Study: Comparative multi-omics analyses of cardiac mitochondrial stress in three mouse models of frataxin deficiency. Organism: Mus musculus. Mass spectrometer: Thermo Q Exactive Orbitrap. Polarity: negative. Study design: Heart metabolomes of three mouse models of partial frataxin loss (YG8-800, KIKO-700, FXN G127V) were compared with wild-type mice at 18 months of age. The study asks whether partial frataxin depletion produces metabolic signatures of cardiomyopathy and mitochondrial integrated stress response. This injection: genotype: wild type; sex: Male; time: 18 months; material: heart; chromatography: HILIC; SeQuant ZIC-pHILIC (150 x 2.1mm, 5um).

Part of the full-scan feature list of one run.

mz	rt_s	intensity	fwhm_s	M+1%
228.009	469	8.3e4	24	-
103.045	469	5.1e4	11	-
103.013	469	4.5e4	13	-
104.046	469	1.8e4	9	-
103.046	469	1.8e4	10	-
193.062	469	1.6e4	10	-
230.046	470	8.8e4	14	-
388.036	470	4.2e4	13	-
262.995	470	2.7e4	14	-
109.008	470	2.4e4	28	-
133.041	470	2.3e4	147	-
372.058	470	2.3e4	13	-
206.002	470	1.9e4	11	-
260.021	470	1.7e4	10	-
179.017	470	1.7e4	8	-
281.248	470	1.6e4	18	-
190.035	471	1.2e5	49	-
306.033	471	8.0e4	11	-
203.029	471	3.1e4	55	-
199.072	471	1.9e4	8	-
191.010	471	1.9e4	16	-
149.043	471	1.7e4	10	-
135.056	471	1.5e4	30	-
221.024	472	5.2e4	82	-
96.987	472	2.4e4	107	-
177.048	472	1.9e4	14	-
227.015	472	1.9e4	31	-
246.981	472	1.8e4	29	-
197.045	472	1.6e4	28	-
144.038	472	1.5e4	23	-
93.009	472	1.5e4	9	-
201.057	474	8.2e4	5	-
121.041	474	2.2e4	93	-
83.014	474	1.6e4	44	-
181.009	474	1.4e4	9	-
199.097	474	1.3e4	11	-
121.944	475	2.3e4	38	-
112.012	475	2.0e4	32	-
185.056	475	1.4e4	11	-
163.999	475	1.3e4	13	-
